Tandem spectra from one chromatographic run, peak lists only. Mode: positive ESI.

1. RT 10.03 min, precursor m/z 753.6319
dominant (> 60 %) at m/z 359.308.
major (25–60 %) at m/z 360.311.
minor (5–25 %) at m/z 135.121; 149.137; 151.117; 163.154; 169.129; 177.169; 191.184; 195.145; 209.160; 223.175; 245.233; 249.194; 263.210; 323.284; 341.296; 342.299; 361.311.
trace (≤ 5 %) at m/z 109.104; 181.127; 235.178.

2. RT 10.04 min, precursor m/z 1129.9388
dominant (> 60 %) at m/z 359.307.
major (25–60 %) at m/z 360.311.
minor (5–25 %) at m/z 195.144; 263.211; 323.283; 341.295.
trace (≤ 5 %) at m/z 135.123; 149.136; 163.153; 169.127; 177.172; 181.131; 191.184; 209.160; 223.177; 235.177; 237.194; 245.234; 249.193; 277.225; 342.298; 361.313.

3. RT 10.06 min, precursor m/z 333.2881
dominant (> 60 %) at m/z 136.044.
major (25–60 %) at m/z 108.048; 318.220.
minor (5–25 %) at m/z 60.926; 69.898; 102.857; 107.090; 109.031; 109.108; 115.009; 116.063; 119.091; 145.102; 151.076; 154.049; 164.041; 183.181; 187.082; 198.099; 220.112; 239.105; 262.137.

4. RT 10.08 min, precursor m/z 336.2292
dominant (> 60 %) at m/z 136.045.
major (25–60 %) at m/z 108.050; 318.216; 336.225.
minor (5–25 %) at m/z 109.101; 110.064; 134.123; 137.048; 148.074; 148.127; 154.056; 157.072; 164.044; 182.067; 183.180; 188.075; 192.074; 198.121; 226.026; 292.233; 317.214; 319.271.

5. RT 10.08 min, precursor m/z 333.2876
dominant (> 60 %) at m/z 136.043.
major (25–60 %) at m/z 318.217.
minor (5–25 %) at m/z 108.050; 110.060; 121.104; 128.061; 131.102; 138.056; 147.122; 149.100; 151.083; 154.058; 159.071; 162.096; 164.037; 180.077; 183.188; 273.128; 292.241; 296.694; 308.177; 313.310.

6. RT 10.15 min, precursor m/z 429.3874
dominant (> 60 %) at m/z 149.100.
major (25–60 %) at m/z 151.079.
minor (5–25 %) at m/z 105.072; 123.080; 135.030; 149.136; 150.101; 152.082; 165.093; 173.132; 177.098; 191.111; 192.121; 254.223; 271.215; 284.180; 287.209; 289.212; 324.332; 325.338; 409.311; 427.289.

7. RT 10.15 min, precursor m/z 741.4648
dominant (> 60 %) at m/z 741.471.
minor (5–25 %) at m/z 155.075; 197.201; 198.098; 248.202; 251.164; 252.078; 297.266; 327.247; 352.272; 361.236; 365.675; 389.073; 418.153; 422.702; 429.262; 434.318; 443.216; 493.350; 595.924; 643.908; 738.563.

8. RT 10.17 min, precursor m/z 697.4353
dominant (> 60 %) at m/z 697.436.
minor (5–25 %) at m/z 187.155; 327.252; 399.258.
trace (≤ 5 %) at m/z 105.050; 143.068; 178.124; 254.076; 258.110; 283.065; 287.190; 301.160; 324.964; 391.218; 419.296; 433.265; 445.300; 452.300; 486.735; 487.393; 586.700; 694.421.

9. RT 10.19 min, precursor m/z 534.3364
dominant (> 60 %) at m/z 534.337.
minor (5–25 %) at m/z 516.325; 517.333.
trace (≤ 5 %) at m/z 113.092; 138.056; 149.133; 155.052; 161.109; 163.115; 166.052; 177.136; 227.030; 231.143; 250.111; 272.976; 307.176; 494.337; 495.334; 514.350; 524.324; 531.023; 532.318.

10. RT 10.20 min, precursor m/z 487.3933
dominant (> 60 %) at m/z 487.387.
major (25–60 %) at m/z 133.102; 485.377.
minor (5–25 %) at m/z 111.112; 143.073; 151.090; 160.133; 163.145; 166.057; 187.158; 192.200; 247.174; 248.189; 256.254; 260.094; 263.206; 271.248; 286.900; 337.265; 404.750; 485.331; 485.464.

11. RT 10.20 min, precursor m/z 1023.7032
dominant (> 60 %) at m/z 494.343; 512.355.
major (25–60 %) at m/z 495.347.
minor (5–25 %) at m/z 323.285; 341.295; 496.351; 513.359.
trace (≤ 5 %) at m/z 154.054; 177.171; 236.101; 324.291; 330.182; 342.297; 358.208; 497.358; 514.364.

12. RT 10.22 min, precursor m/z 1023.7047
dominant (> 60 %) at m/z 494.345; 512.357.
major (25–60 %) at m/z 495.348; 513.358.
minor (5–25 %) at m/z 323.284; 341.296; 342.299; 496.351.
trace (≤ 5 %) at m/z 154.055; 177.131; 236.100; 304.166; 324.288; 330.182; 332.195; 344.198; 497.353; 514.362.

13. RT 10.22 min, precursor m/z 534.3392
dominant (> 60 %) at m/z 534.339.
minor (5–25 %) at m/z 236.102; 496.350; 516.328.
trace (≤ 5 %) at m/z 97.101; 136.046; 159.144; 164.159; 173.111; 186.131; 205.166; 217.215; 242.151; 325.301; 341.298; 370.201; 373.279; 457.214; 498.338; 517.321; 525.299; 532.298.

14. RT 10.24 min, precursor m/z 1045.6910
dominant (> 60 %) at m/z 534.339.
major (25–60 %) at m/z 535.342.
minor (5–25 %) at m/z 494.348; 512.357; 536.349.
trace (≤ 5 %) at m/z 134.103; 136.122; 155.075; 213.216; 278.116; 290.177; 341.293; 471.275; 495.358; 513.350; 513.382; 516.454; 523.826; 531.392; 533.383; 656.428; 1045.677.

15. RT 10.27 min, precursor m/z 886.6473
dominant (> 60 %) at m/z 494.344.
major (25–60 %) at m/z 495.348; 512.352.
minor (5–25 %) at m/z 236.099; 323.281; 341.296; 342.296; 496.347; 513.359.
trace (≤ 5 %) at m/z 149.138; 163.150; 177.132; 191.137; 316.169; 318.182; 330.181; 343.300; 372.311; 375.266; 385.240; 398.241; 399.258.

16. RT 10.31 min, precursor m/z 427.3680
dominant (> 60 %) at m/z 165.096.
minor (5–25 %) at m/z 137.099; 149.103; 166.100; 205.127.
trace (≤ 5 %) at m/z 95.089; 107.088; 109.104; 121.107; 135.082; 137.135; 151.076; 161.140; 163.080; 177.094; 179.110; 187.156; 206.130; 325.351; 357.242; 358.254; 372.271.

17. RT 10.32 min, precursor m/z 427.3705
dominant (> 60 %) at m/z 165.097.
minor (5–25 %) at m/z 137.100; 166.098; 205.129.
trace (≤ 5 %) at m/z 109.105; 121.104; 123.123; 131.095; 135.085; 137.136; 149.137; 151.080; 163.081; 163.153; 179.111; 187.122; 189.137; 191.117; 206.132; 339.236; 357.243; 358.301.

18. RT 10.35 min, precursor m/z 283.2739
dominant (> 60 %) at m/z 107.089; 121.106; 135.122; 149.137.
major (25–60 %) at m/z 91.057; 93.074; 95.090; 97.069; 109.106; 111.084; 125.101; 139.116; 153.132; 163.153; 177.169; 247.251.
minor (5–25 %) at m/z 97.106; 111.122; 123.121; 167.148; 181.165; 191.187.

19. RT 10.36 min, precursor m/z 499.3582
dominant (> 60 %) at m/z 499.356.
major (25–60 %) at m/z 481.346.
minor (5–25 %) at m/z 335.269; 482.350.
trace (≤ 5 %) at m/z 138.101; 165.093; 166.098; 182.164; 187.080; 200.212; 289.767; 317.255; 318.258; 334.265; 336.267; 469.385; 479.337; 480.336; 481.492; 482.423; 483.352; 484.330.

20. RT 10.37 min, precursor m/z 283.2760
dominant (> 60 %) at m/z 107.089; 121.105; 135.121; 149.137.
major (25–60 %) at m/z 93.073; 95.089; 97.069; 97.105; 109.105; 111.084; 125.100; 139.116; 153.133; 163.153; 177.170.
minor (5–25 %) at m/z 91.058; 111.120; 122.108; 123.120; 136.124; 167.147; 247.249.

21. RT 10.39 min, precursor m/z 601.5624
dominant (> 60 %) at m/z 265.262; 283.273.
major (25–60 %) at m/z 247.251.
minor (5–25 %) at m/z 121.105; 135.122; 139.116; 149.138; 153.133; 163.153; 167.149; 171.144; 177.170; 181.165; 185.159; 191.186; 195.181; 199.176; 209.197; 213.192; 248.253; 266.265; 284.276.

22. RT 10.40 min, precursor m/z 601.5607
dominant (> 60 %) at m/z 247.250; 265.262; 283.273.
minor (5–25 %) at m/z 121.105; 135.121; 139.116; 149.137; 153.132; 157.127; 163.153; 167.148; 171.144; 177.169; 181.165; 185.160; 191.186; 195.180; 199.175; 209.197; 248.253; 266.265; 284.276.

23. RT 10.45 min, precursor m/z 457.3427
dominant (> 60 %) at m/z 165.096.
minor (5–25 %) at m/z 137.099; 166.095; 440.293; 457.341.
trace (≤ 5 %) at m/z 52.073; 123.124; 133.101; 135.085; 135.124; 136.043; 149.102; 170.108; 179.202; 189.166; 203.143; 205.125; 322.289; 345.333; 355.206; 358.248; 368.191.

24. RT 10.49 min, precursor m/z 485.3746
dominant (> 60 %) at m/z 485.374.
minor (5–25 %) at m/z 321.286.
trace (≤ 5 %) at m/z 47.998; 158.975; 161.075; 165.094; 167.940; 180.111; 185.069; 187.144; 221.164; 223.070; 260.138; 268.222; 322.290; 339.235; 374.158; 392.660; 446.745; 467.243; 482.387; 482.958.

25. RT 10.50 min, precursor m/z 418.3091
dominant (> 60 %) at m/z 136.043; 137.064.
major (25–60 %) at m/z 418.307.
minor (5–25 %) at m/z 108.049; 134.027; 135.123; 149.135; 152.038; 153.044; 154.054; 163.081; 165.097; 177.095; 180.033; 203.113; 218.085; 232.101; 246.118; 247.248; 250.113; 348.229; 400.295.

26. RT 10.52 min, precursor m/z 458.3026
dominant (> 60 %) at m/z 165.096; 458.303.
minor (5–25 %) at m/z 95.090; 107.086; 121.103; 123.117; 137.100; 138.145; 149.100; 164.090; 166.102; 187.153; 191.185; 203.110; 205.127; 217.129; 219.140; 231.144; 245.161; 283.176; 440.289; 444.359.

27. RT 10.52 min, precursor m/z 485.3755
dominant (> 60 %) at m/z 485.372.
minor (5–25 %) at m/z 107.053; 127.117; 130.068; 131.099; 133.114; 134.017; 151.076; 292.160; 321.288; 344.240; 347.197; 352.241; 483.354.
trace (≤ 5 %) at m/z 166.096; 270.244; 302.787; 323.291; 357.237; 371.276; 467.470; 483.313.

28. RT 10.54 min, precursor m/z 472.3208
dominant (> 60 %) at m/z 196.066.
major (25–60 %) at m/z 160.044; 178.054; 197.069; 372.263; 472.320.
minor (5–25 %) at m/z 132.050; 134.070; 135.031; 135.067; 135.120; 145.107; 179.064; 220.068; 238.074; 246.110; 253.180; 321.144; 354.259; 373.248; 396.257; 469.347.

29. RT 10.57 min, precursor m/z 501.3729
dominant (> 60 %) at m/z 501.378.
minor (5–25 %) at m/z 96.093; 137.100; 143.092; 159.117; 165.094; 168.108; 177.112; 179.189; 198.210; 219.145; 239.932; 307.977; 325.673; 339.241; 354.172; 367.131; 401.226; 414.344; 418.945; 498.383; 499.357.

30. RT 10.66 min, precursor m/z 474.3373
dominant (> 60 %) at m/z 196.066.
major (25–60 %) at m/z 160.043; 178.055.
minor (5–25 %) at m/z 132.048; 134.065; 153.047; 161.046; 165.096; 179.055; 197.068.
trace (≤ 5 %) at m/z 104.053; 105.071; 135.036; 135.069; 144.059; 146.072; 152.038; 154.053; 173.139; 177.174; 198.075; 205.134.

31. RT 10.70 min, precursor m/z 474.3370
dominant (> 60 %) at m/z 178.055; 196.066.
major (25–60 %) at m/z 160.044.
minor (5–25 %) at m/z 132.048; 134.064; 153.046; 161.047; 197.069.
trace (≤ 5 %) at m/z 104.053; 116.053; 135.036; 144.061; 165.095; 179.057; 198.075; 355.230.

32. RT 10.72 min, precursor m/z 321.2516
dominant (> 60 %) at m/z 321.249.
minor (5–25 %) at m/z 111.979; 119.088; 123.118; 133.108; 143.090; 147.123; 161.105; 173.140; 183.125; 189.181; 199.157; 201.167; 220.133; 228.098; 245.195; 245.232; 269.233; 270.872; 287.247; 290.078; 305.249.

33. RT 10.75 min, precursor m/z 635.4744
dominant (> 60 %) at m/z 355.226.
major (25–60 %) at m/z 321.248; 327.235; 337.218; 373.238; 635.475.
minor (5–25 %) at m/z 147.083; 275.101; 299.260; 307.126; 328.248; 329.250; 335.134; 337.122; 338.227; 339.196; 341.244; 343.240; 356.231; 448.346; 633.419; 633.458.

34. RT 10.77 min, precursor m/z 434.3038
dominant (> 60 %) at m/z 136.043.
major (25–60 %) at m/z 141.131; 154.053.
minor (5–25 %) at m/z 95.090; 107.087; 108.049; 109.105; 121.106; 123.122; 137.047; 152.041; 155.057; 163.152; 169.165; 245.234; 253.259; 263.243; 276.168; 281.256; 299.266; 416.298; 417.298.

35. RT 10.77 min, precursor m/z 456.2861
dominant (> 60 %) at m/z 456.287.
major (25–60 %) at m/z 438.274.
minor (5–25 %) at m/z 160.041; 165.096; 337.218; 439.278.
trace (≤ 5 %) at m/z 58.070; 89.039; 121.105; 130.093; 141.054; 143.073; 145.106; 171.001; 191.143; 235.100; 245.231; 311.152; 321.239; 338.719; 440.280; 446.281.

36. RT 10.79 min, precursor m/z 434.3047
dominant (> 60 %) at m/z 136.044.
major (25–60 %) at m/z 154.054.
minor (5–25 %) at m/z 108.048; 109.105; 123.121; 137.047; 141.131; 147.120; 245.230; 253.258; 263.247; 276.168; 416.293.
trace (≤ 5 %) at m/z 95.089; 107.089; 133.105; 135.122; 137.137; 169.165; 235.250; 299.266; 398.280.

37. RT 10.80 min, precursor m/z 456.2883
dominant (> 60 %) at m/z 456.286.
major (25–60 %) at m/z 438.273.
minor (5–25 %) at m/z 129.093; 132.050; 149.102; 321.252; 439.279; 440.286.
trace (≤ 5 %) at m/z 57.010; 78.009; 136.041; 158.995; 159.120; 161.080; 165.098; 178.057; 187.128; 216.142; 297.186; 331.685; 338.237; 450.506.

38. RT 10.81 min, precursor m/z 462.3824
dominant (> 60 %) at m/z 165.096.
minor (5–25 %) at m/z 166.100; 205.128; 426.363.
trace (≤ 5 %) at m/z 95.090; 109.106; 123.118; 137.101; 137.136; 149.100; 149.137; 151.079; 164.087; 175.077; 177.098; 177.135; 179.112; 191.111; 203.109; 206.130; 427.368; 444.374.

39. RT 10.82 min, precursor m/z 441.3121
dominant (> 60 %) at m/z 165.095.
major (25–60 %) at m/z 439.299; 441.307.
minor (5–25 %) at m/z 69.886; 95.088; 101.064; 108.088; 109.103; 119.087; 131.085; 133.091; 140.071; 149.100; 150.139; 161.105; 183.079; 189.171; 205.105; 220.037; 299.111; 327.236; 337.209.

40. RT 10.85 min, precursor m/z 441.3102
dominant (> 60 %) at m/z 165.096.
minor (5–25 %) at m/z 109.105; 123.053; 123.088; 133.107; 135.121; 137.101; 137.140; 150.148; 163.185; 187.155; 191.126; 201.088; 202.129; 253.220; 265.114; 270.142; 273.251; 275.205; 327.250; 366.194; 439.290.

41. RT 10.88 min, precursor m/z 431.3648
dominant (> 60 %) at m/z 151.080.
minor (5–25 %) at m/z 136.043; 141.130; 152.083; 154.054; 165.095; 177.095; 191.111; 203.115; 205.131; 217.128; 221.122; 231.144; 431.367.
trace (≤ 5 %) at m/z 95.091; 109.104; 123.086; 137.064; 149.136; 175.116; 293.295; 416.293.

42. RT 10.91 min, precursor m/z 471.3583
dominant (> 60 %) at m/z 471.357.
minor (5–25 %) at m/z 178.054; 196.066; 321.287.
trace (≤ 5 %) at m/z 46.068; 59.026; 98.978; 104.052; 141.156; 151.083; 153.049; 160.043; 171.066; 194.940; 197.083; 240.150; 247.062; 298.163; 325.038; 373.235; 375.134; 412.988.

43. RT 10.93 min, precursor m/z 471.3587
dominant (> 60 %) at m/z 471.359.
major (25–60 %) at m/z 196.065.
minor (5–25 %) at m/z 121.110; 160.042; 178.053; 181.091; 197.058; 321.287; 322.285.
trace (≤ 5 %) at m/z 118.884; 132.047; 134.062; 151.119; 161.141; 171.108; 187.149; 275.111; 319.240; 321.223; 356.386; 395.322; 452.391.

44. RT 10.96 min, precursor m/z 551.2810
dominant (> 60 %) at m/z 551.280.
major (25–60 %) at m/z 523.286.
minor (5–25 %) at m/z 421.215; 451.261; 463.225; 495.287; 496.292; 508.258; 524.284; 536.258; 537.258.
trace (≤ 5 %) at m/z 234.089; 293.220; 378.258; 421.253; 422.219; 423.265; 436.230; 450.244; 524.359; 525.291; 533.292.

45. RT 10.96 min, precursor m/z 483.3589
dominant (> 60 %) at m/z 483.357.
major (25–60 %) at m/z 137.068; 319.269.
minor (5–25 %) at m/z 109.071; 143.006; 149.097; 163.048; 165.096; 175.117; 180.105; 198.058; 233.159; 314.104; 320.268; 321.288; 327.235; 401.420; 408.236; 409.091; 475.263; 481.383; 481.440.

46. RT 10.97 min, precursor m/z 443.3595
dominant (> 60 %) at m/z 165.095.
minor (5–25 %) at m/z 95.086; 109.103; 121.108; 123.116; 135.122; 137.099; 138.135; 149.100; 149.133; 153.127; 166.097; 201.171; 203.184; 210.108; 217.201; 241.124; 245.240; 249.232; 283.060; 357.276; 381.207.

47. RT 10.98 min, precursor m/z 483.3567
dominant (> 60 %) at m/z 483.361.
major (25–60 %) at m/z 319.267.
minor (5–25 %) at m/z 101.064; 138.067; 145.113; 165.099; 184.993; 201.125; 215.152; 218.112; 231.224; 251.178; 257.206; 263.011; 263.215; 274.011; 303.189; 315.321; 320.272; 321.284; 329.262; 343.240.

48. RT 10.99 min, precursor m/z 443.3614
dominant (> 60 %) at m/z 165.096.
minor (5–25 %) at m/z 135.126; 137.099; 147.117; 149.098; 151.113; 165.127; 166.099; 173.132; 175.153; 177.087; 179.990; 187.159; 189.173; 203.114; 243.227; 267.219.
trace (≤ 5 %) at m/z 137.123; 139.075; 289.266; 299.207; 425.860.

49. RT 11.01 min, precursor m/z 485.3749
dominant (> 60 %) at m/z 483.360; 485.372.
major (25–60 %) at m/z 319.268; 321.281; 397.286.
minor (5–25 %) at m/z 137.066; 168.004; 178.123; 232.107; 250.162; 254.170; 259.109; 270.171; 273.879; 273.912; 307.202; 320.271; 337.231; 397.789; 429.276; 476.669; 482.374.

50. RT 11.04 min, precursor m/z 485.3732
dominant (> 60 %) at m/z 485.374.
major (25–60 %) at m/z 483.355; 483.408.
minor (5–25 %) at m/z 105.071; 124.081; 136.040; 137.067; 145.109; 189.165; 191.979; 213.174; 214.074; 236.214; 259.180; 269.117; 278.265; 319.265; 321.277; 356.239; 443.372; 469.340; 472.891.

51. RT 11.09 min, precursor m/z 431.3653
dominant (> 60 %) at m/z 151.078.
minor (5–25 %) at m/z 93.074; 105.068; 114.062; 136.043; 137.066; 137.141; 147.087; 152.081; 154.055; 165.094; 167.152; 168.066; 175.115; 176.128; 177.092; 179.148; 189.135; 193.115; 221.127; 329.233; 429.354.

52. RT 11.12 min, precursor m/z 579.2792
dominant (> 60 %) at m/z 535.285; 537.298.
major (25–60 %) at m/z 536.289; 538.308.
minor (5–25 %) at m/z 437.735; 448.237; 448.266; 449.241; 461.230; 506.241; 507.295; 508.257; 517.263; 538.396; 577.434; 579.272.
trace (≤ 5 %) at m/z 234.150; 371.232; 435.226; 447.253; 535.181; 539.300.

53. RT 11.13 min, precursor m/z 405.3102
dominant (> 60 %) at m/z 151.080.
minor (5–25 %) at m/z 123.081; 152.082; 191.111.
trace (≤ 5 %) at m/z 79.105; 107.970; 124.089; 125.057; 137.144; 150.068; 153.083; 161.135; 165.095; 175.117; 177.095; 189.133; 192.115; 205.130; 206.125; 369.298; 386.293; 387.301.

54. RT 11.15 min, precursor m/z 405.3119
dominant (> 60 %) at m/z 151.079.
minor (5–25 %) at m/z 152.083; 177.092; 191.111.
trace (≤ 5 %) at m/z 105.074; 110.116; 123.081; 135.088; 135.120; 136.045; 150.070; 151.048; 153.132; 189.135; 192.116; 204.962; 205.125; 206.137; 219.145; 281.201; 329.193; 387.294.

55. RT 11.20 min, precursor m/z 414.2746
dominant (> 60 %) at m/z 136.042.
major (25–60 %) at m/z 95.089; 107.088; 152.037; 261.221.
minor (5–25 %) at m/z 93.076; 110.066; 121.104; 133.104; 134.028; 137.046; 137.101; 138.056; 154.053; 163.153; 165.097; 204.070; 215.185; 218.082; 218.101; 219.187; 264.130.

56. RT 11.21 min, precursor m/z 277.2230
dominant (> 60 %) at m/z 149.027.
major (25–60 %) at m/z 109.104; 123.119.
minor (5–25 %) at m/z 95.088; 119.086; 121.106; 133.105; 135.040; 135.056; 135.122; 145.104; 147.118; 149.112; 149.133; 159.123; 173.132; 185.130; 194.011; 201.051; 228.049; 243.221; 275.203.

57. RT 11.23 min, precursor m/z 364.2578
dominant (> 60 %) at m/z 136.043.
major (25–60 %) at m/z 108.048; 346.248; 364.259.
minor (5–25 %) at m/z 109.104; 110.064; 137.045; 138.059; 154.054; 211.211; 317.184; 325.232; 336.212; 347.249.
trace (≤ 5 %) at m/z 95.093; 164.038; 192.069; 193.198; 209.190; 249.134; 318.195; 335.197.

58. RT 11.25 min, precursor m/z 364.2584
dominant (> 60 %) at m/z 136.043.
major (25–60 %) at m/z 364.259.
minor (5–25 %) at m/z 108.047; 110.062; 137.045; 154.052; 211.211; 346.246; 347.249.
trace (≤ 5 %) at m/z 109.102; 110.108; 119.090; 123.116; 137.133; 138.056; 149.131; 156.056; 220.103; 248.132; 317.187; 320.273; 335.192.

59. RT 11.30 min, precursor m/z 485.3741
dominant (> 60 %) at m/z 485.373.
minor (5–25 %) at m/z 483.365.
trace (≤ 5 %) at m/z 136.047; 137.092; 149.100; 165.100; 166.098; 167.099; 188.148; 191.195; 201.170; 227.146; 298.104; 307.174; 310.721; 321.287; 322.288; 368.289; 383.286; 390.476; 440.026; 482.327.

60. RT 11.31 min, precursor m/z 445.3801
dominant (> 60 %) at m/z 165.096.
minor (5–25 %) at m/z 137.099; 166.099; 177.095; 203.112.
trace (≤ 5 %) at m/z 109.105; 119.089; 122.074; 149.100; 167.100; 189.097; 189.133; 191.113; 193.089; 204.116; 205.125; 217.129; 221.124; 231.142; 245.156; 427.362; 443.351.

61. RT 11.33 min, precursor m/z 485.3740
dominant (> 60 %) at m/z 485.372.
minor (5–25 %) at m/z 483.363.
trace (≤ 5 %) at m/z 109.108; 119.014; 125.094; 131.085; 149.134; 160.041; 164.047; 166.103; 230.985; 239.186; 290.709; 321.280; 322.383; 335.154; 351.143; 414.330; 425.328; 425.363; 481.920; 482.376.

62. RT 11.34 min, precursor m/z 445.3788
dominant (> 60 %) at m/z 165.095.
minor (5–25 %) at m/z 137.100; 166.097; 203.112.
trace (≤ 5 %) at m/z 109.103; 138.102; 149.098; 163.111; 177.093; 179.113; 189.094; 189.128; 190.100; 191.110; 193.129; 203.151; 204.116; 205.121; 217.129; 221.121; 231.146; 427.368.

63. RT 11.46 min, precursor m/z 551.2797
dominant (> 60 %) at m/z 551.282.
major (25–60 %) at m/z 478.246.
minor (5–25 %) at m/z 109.107; 123.119; 137.069; 168.110; 219.141; 223.055; 243.227; 338.732; 351.699; 391.208; 423.256; 436.278; 449.257; 480.259; 489.415; 491.244; 518.236; 523.294; 533.251; 536.246.

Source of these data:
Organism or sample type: Homo sapiens
Instrument: maXis
Study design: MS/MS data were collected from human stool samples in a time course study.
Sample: method: maXis instrument, MS/MS; material: stool
Study: Human Stool Study from Human Stool
